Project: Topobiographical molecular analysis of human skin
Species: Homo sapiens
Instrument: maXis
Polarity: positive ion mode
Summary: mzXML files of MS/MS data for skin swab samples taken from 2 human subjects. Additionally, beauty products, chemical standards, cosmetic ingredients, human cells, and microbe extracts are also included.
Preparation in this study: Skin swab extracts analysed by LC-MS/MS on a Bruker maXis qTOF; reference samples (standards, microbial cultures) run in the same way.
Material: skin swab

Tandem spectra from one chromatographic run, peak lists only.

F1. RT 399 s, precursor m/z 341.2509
- 103.0574 : 7
- 105.0320 : 58
- 121.0976 : 7
- 129.0526 : 8
- 145.0995 : 8
- 147.0614 : 8
- 154.0736 : 8
- 163.0735 : 100
- 164.0766 : 14
- 199.1067 : 9
- 265.2549 : 7
- 295.2284 : 8
- 301.1850 : 9
- 302.1381 : 8
- 304.3053 : 9
- 316.1796 : 7
- 324.2797 : 8
- 325.2766 : 7
- 338.3352 : 7
- 339.1030 : 11
- 339.2830 : 9
- 339.3413 : 7

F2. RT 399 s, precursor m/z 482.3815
- 133.0856 : 14
- 177.1100 : 6
- 221.1370 : 6
- 271.2620 : 11
- 283.1739 : 49
- 284.1785 : 6
- 315.1940 : 4
- 315.2866 : 5
- 377.3246 : 5
- 465.3757 : 100
- 466.3789 : 34
- 467.3804 : 10

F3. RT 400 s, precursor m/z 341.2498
- 105.0318 : 22
- 118.0766 : 7
- 161.0948 : 15
- 162.0970 : 6
- 163.0733 : 100
- 164.0780 : 14
- 202.0556 : 6
- 205.1217 : 41
- 206.1263 : 7
- 255.1311 : 5
- 327.0721 : 5
- 338.3362 : 8
- 338.7707 : 5
- 339.1071 : 5

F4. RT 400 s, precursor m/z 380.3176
- 133.0851 : 24
- 151.0966 : 10
- 169.1942 : 8
- 177.1111 : 8
- 195.1221 : 65
- 196.1238 : 5
- 257.2461 : 9
- 363.3092 : 100
- 364.3123 : 35

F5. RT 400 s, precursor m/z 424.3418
- 125.1301 : 6
- 133.0842 : 34
- 152.0935 : 5
- 169.1938 : 9
- 170.1973 : 6
- 177.0943 : 12
- 177.1105 : 15
- 195.1191 : 7
- 213.2210 : 6
- 239.1457 : 49
- 241.1519 : 8
- 257.2464 : 17
- 258.2469 : 9
- 293.1960 : 5
- 296.1961 : 6
- 301.2777 : 8
- 305.1453 : 6
- 318.2016 : 8
- 363.3026 : 7
- 407.3343 : 100
- 408.3386 : 41
- 409.3330 : 12

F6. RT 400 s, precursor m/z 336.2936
- 111.1169 : 5
- 113.1300 : 4
- 133.0848 : 55
- 134.0850 : 4
- 139.0030 : 4
- 146.0712 : 4
- 151.0943 : 100
- 152.0990 : 10
- 153.0987 : 5
- 161.0968 : 8
- 167.1761 : 5
- 169.1935 : 5
- 241.2415 : 5
- 257.2440 : 6
- 299.2518 : 4
- 319.2826 : 53
- 320.2880 : 15
- 321.2877 : 5

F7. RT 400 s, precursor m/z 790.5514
- 101.0591 : 8
- 105.0326 : 23
- 111.0422 : 30
- 123.0429 : 10
- 129.0519 : 18
- 133.0839 : 8
- 177.0895 : 100
- 201.1112 : 28
- 255.1539 : 9
- 273.1670 : 75
- 377.1927 : 66
- 395.2078 : 15
- 401.2159 : 52
- 473.2725 : 37
- 505.2399 : 8
- 577.2999 : 34
- 601.3230 : 43
- 673.3770 : 18
- 705.3422 : 11
- 773.5605 : 36
- 774.5638 : 24
- 777.4026 : 30

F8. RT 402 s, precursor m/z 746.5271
- 113.1294 : 10
- 133.0844 : 25
- 162.0668 : 11
- 177.1109 : 28
- 213.1021 : 10
- 263.2061 : 11
- 265.1626 : 28
- 271.2612 : 13
- 309.1946 : 10
- 353.2144 : 12
- 359.2789 : 10
- 383.1166 : 12
- 389.2318 : 12
- 433.2877 : 12
- 535.4235 : 16
- 547.3321 : 22
- 548.3277 : 16
- 641.5001 : 20
- 729.5347 : 100
- 730.5394 : 65
- 731.5402 : 17
- 731.5961 : 13

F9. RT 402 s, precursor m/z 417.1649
- 101.0590 : 12
- 105.0319 : 92
- 111.0411 : 12
- 123.0425 : 24
- 129.0531 : 11
- 165.0442 : 14
- 166.9971 : 13
- 177.0883 : 48
- 178.0902 : 16
- 185.0101 : 12
- 201.1111 : 17
- 257.0685 : 53
- 259.0804 : 20
- 273.1701 : 23
- 275.0781 : 100
- 276.0840 : 13
- 293.0882 : 13
- 329.1283 : 11
- 347.1328 : 17
- 361.0974 : 14
- 379.1030 : 12
- 385.1153 : 34

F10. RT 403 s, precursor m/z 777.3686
- 105.0309 : 100
- 106.0374 : 16
- 111.0416 : 35
- 112.0451 : 15
- 123.0412 : 20
- 123.0791 : 14
- 133.0831 : 14
- 141.1121 : 16
- 153.0881 : 17
- 177.0882 : 62
- 178.0918 : 22
- 195.0986 : 16
- 197.1171 : 15
- 201.1078 : 27
- 207.1165 : 14
- 267.2240 : 18
- 362.1938 : 16
- 377.1914 : 93
- 384.2497 : 15
- 424.1857 : 17
- 774.5573 : 17
- 775.5515 : 31

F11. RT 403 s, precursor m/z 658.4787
- 105.0316 : 18
- 115.0741 : 12
- 133.0844 : 20
- 177.0892 : 21
- 177.1073 : 14
- 221.1388 : 13
- 222.1378 : 8
- 271.2637 : 13
- 303.2159 : 10
- 315.1784 : 17
- 315.2897 : 16
- 355.2820 : 12
- 356.2828 : 13
- 377.1964 : 15
- 378.1989 : 14
- 397.2462 : 12
- 459.2786 : 27
- 641.4813 : 100
- 642.4877 : 58
- 643.4905 : 10
- 655.3492 : 12
- 656.3542 : 10

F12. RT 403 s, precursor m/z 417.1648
- 105.0322 : 100
- 111.0410 : 12
- 123.0424 : 22
- 129.0535 : 23
- 177.0900 : 77
- 239.0562 : 15
- 257.0663 : 60
- 273.1662 : 18
- 274.1750 : 12
- 275.0785 : 97
- 294.0919 : 15
- 322.2002 : 11
- 329.1299 : 15
- 341.1202 : 11
- 347.1379 : 13
- 359.2758 : 16
- 379.1037 : 25
- 385.1177 : 23
- 386.1148 : 21
- 397.3133 : 12
- 401.2104 : 13
- 415.2868 : 12

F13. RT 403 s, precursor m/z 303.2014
- 89.0222 : 5
- 145.0844 : 100
- 146.0889 : 13
- 171.1362 : 12
- 173.0846 : 4
- 201.1464 : 28
- 202.1458 : 4

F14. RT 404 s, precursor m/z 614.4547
- 105.0320 : 4
- 133.0845 : 14
- 177.1098 : 23
- 183.2078 : 4
- 221.1371 : 5
- 227.2328 : 4
- 265.1613 : 5
- 271.2621 : 8
- 309.1886 : 7
- 311.2154 : 5
- 315.2880 : 15
- 325.1968 : 12
- 327.1985 : 8
- 371.2214 : 5
- 415.2497 : 27
- 416.2585 : 11
- 553.4196 : 4
- 597.4553 : 100
- 598.4576 : 46
- 599.4630 : 13

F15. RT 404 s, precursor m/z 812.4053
- 101.0576 : 11
- 105.0325 : 38
- 111.0427 : 21
- 129.0534 : 11
- 177.0895 : 100
- 178.0928 : 10
- 201.1104 : 39
- 255.1582 : 12
- 273.1682 : 35
- 274.1707 : 10
- 377.1952 : 48
- 378.1961 : 12
- 395.2023 : 10
- 401.2147 : 26
- 473.2737 : 19
- 577.2993 : 22
- 601.3212 : 33
- 602.3190 : 9
- 777.4052 : 19
- 778.4126 : 11
- 795.4128 : 27
- 796.4130 : 15

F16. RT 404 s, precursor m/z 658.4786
- 133.0850 : 9
- 163.0772 : 7
- 177.0865 : 7
- 177.1103 : 13
- 183.2093 : 8
- 221.1338 : 11
- 227.2391 : 9
- 265.1640 : 12
- 271.2602 : 12
- 309.1896 : 19
- 315.2853 : 8
- 316.1893 : 6
- 341.2726 : 6
- 343.1520 : 8
- 345.1900 : 8
- 353.2247 : 6
- 355.2787 : 16
- 415.2587 : 7
- 459.2780 : 24
- 641.4813 : 100
- 642.4888 : 30
- 643.4871 : 15

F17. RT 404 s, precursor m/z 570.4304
- 133.0845 : 17
- 177.1100 : 16
- 221.1360 : 7
- 265.1624 : 7
- 271.2610 : 6
- 315.2865 : 10
- 316.2907 : 4
- 371.2251 : 32
- 372.2280 : 10
- 553.4293 : 100
- 554.4313 : 35
- 555.4378 : 7

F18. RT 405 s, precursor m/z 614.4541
- 105.0326 : 4
- 127.1455 : 5
- 133.0845 : 24
- 134.0896 : 6
- 175.1015 : 5
- 177.0916 : 8
- 177.1098 : 11
- 183.2098 : 11
- 221.1354 : 15
- 222.1408 : 6
- 265.1635 : 8
- 266.1645 : 6
- 271.2622 : 8
- 315.2885 : 14
- 327.2026 : 5
- 415.2516 : 29
- 416.2518 : 6
- 417.2460 : 5
- 553.4288 : 5
- 597.4546 : 100
- 598.4583 : 56
- 599.4630 : 11

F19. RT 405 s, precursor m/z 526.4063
- 133.0850 : 13
- 177.1111 : 15
- 221.1354 : 9
- 222.1408 : 5
- 271.2626 : 8
- 309.1888 : 5
- 315.2867 : 11
- 327.1994 : 41
- 328.2039 : 9
- 509.4033 : 100
- 510.4057 : 35
- 511.4088 : 7
- 523.2195 : 4

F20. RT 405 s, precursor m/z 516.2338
- 105.0323 : 23
- 123.0413 : 5
- 143.0145 : 8
- 144.0157 : 4
- 161.0232 : 4
- 177.0901 : 100
- 178.0937 : 17
- 329.2145 : 4
- 377.1931 : 21
- 378.1995 : 8

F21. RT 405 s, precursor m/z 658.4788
- 105.0326 : 14
- 133.0818 : 32
- 163.0710 : 9
- 175.0900 : 9
- 177.1108 : 17
- 183.2110 : 14
- 221.1370 : 15
- 271.2631 : 18
- 309.1895 : 11
- 315.2852 : 23
- 316.1867 : 9
- 316.2939 : 11
- 317.2871 : 11
- 330.1245 : 9
- 381.2611 : 20
- 397.2352 : 10
- 421.3579 : 10
- 459.2780 : 33
- 460.2845 : 15
- 641.4823 : 100
- 642.4819 : 45
- 643.5096 : 23

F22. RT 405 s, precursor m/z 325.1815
- 95.0492 : 48
- 103.0534 : 42
- 117.0710 : 46
- 123.1188 : 56
- 137.0433 : 56
- 151.1436 : 44
- 157.1240 : 42
- 161.0941 : 44
- 168.0487 : 40
- 173.1460 : 44
- 187.0523 : 46
- 193.1568 : 44
- 196.1163 : 48
- 199.9943 : 54
- 241.2105 : 44
- 250.8084 : 46
- 265.2452 : 50
- 285.2783 : 100
- 291.2282 : 48
- 296.1652 : 44
- 307.1176 : 44
- 323.2553 : 90

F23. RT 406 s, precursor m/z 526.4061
- 133.0841 : 18
- 177.1096 : 15
- 183.2099 : 5
- 221.1357 : 7
- 227.2350 : 4
- 271.2608 : 6
- 283.1735 : 5
- 327.1993 : 55
- 328.2044 : 9
- 509.4025 : 100
- 510.4069 : 39
- 511.4098 : 9
- 523.2189 : 9

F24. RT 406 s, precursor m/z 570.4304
- 133.0846 : 10
- 177.1097 : 10
- 221.1348 : 9
- 283.1724 : 5
- 309.1875 : 4
- 315.2891 : 7
- 371.2263 : 34
- 372.2270 : 8
- 553.4290 : 100
- 554.4332 : 31
- 555.4357 : 7
- 567.3469 : 4
- 568.3437 : 5

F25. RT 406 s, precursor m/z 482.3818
- 133.0840 : 17
- 177.1101 : 12
- 271.2612 : 6
- 283.1737 : 55
- 284.1737 : 8
- 315.2892 : 7
- 465.3763 : 100
- 466.3795 : 26
- 467.3795 : 6

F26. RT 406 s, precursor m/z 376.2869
- 101.0579 : 11
- 105.0323 : 40
- 111.0423 : 24
- 129.0534 : 63
- 130.0557 : 10
- 147.0634 : 13
- 177.0893 : 46
- 178.0919 : 8
- 195.1203 : 27
- 196.1241 : 5
- 197.1154 : 9
- 201.1088 : 9
- 215.1267 : 35
- 216.1308 : 15
- 255.1577 : 6
- 255.1933 : 100
- 256.1969 : 14
- 273.2125 : 5
- 341.2657 : 69
- 342.2680 : 15
- 359.2737 : 15
- 360.2787 : 8

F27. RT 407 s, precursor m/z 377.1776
- 105.0319 : 53
- 111.0417 : 7
- 123.0417 : 12
- 129.0527 : 4
- 133.0833 : 4
- 177.0894 : 100
- 178.0922 : 11
- 183.0994 : 13
- 195.0963 : 4
- 195.1208 : 10
- 201.1102 : 13
- 255.1571 : 10

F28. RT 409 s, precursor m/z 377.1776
- 105.0319 : 37
- 123.0433 : 12
- 129.0542 : 35
- 133.0835 : 28
- 151.1047 : 10
- 177.0894 : 100
- 178.0918 : 11
- 183.1015 : 8
- 183.2057 : 13
- 195.1200 : 55
- 196.1258 : 6
- 201.1109 : 25
- 215.1281 : 13
- 240.8987 : 6
- 249.1831 : 6
- 255.1580 : 14
- 267.1233 : 6
- 269.2086 : 6
- 269.2526 : 6
- 332.0707 : 6
- 341.2636 : 13
- 362.1030 : 6

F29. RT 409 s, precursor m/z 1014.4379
- 105.0324 : 14
- 123.0424 : 5
- 177.0894 : 92
- 178.0936 : 8
- 377.1940 : 11
- 499.2322 : 15
- 500.2335 : 4
- 516.2575 : 57
- 517.2609 : 16
- 521.2133 : 100
- 522.2148 : 16

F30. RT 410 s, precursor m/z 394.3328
- 107.0673 : 5
- 113.1309 : 6
- 133.0853 : 17
- 134.0872 : 5
- 151.0953 : 12
- 177.0898 : 5
- 177.1099 : 8
- 183.2100 : 7
- 195.1208 : 100
- 196.1237 : 14
- 377.3247 : 89
- 378.3284 : 21
- 394.3320 : 5
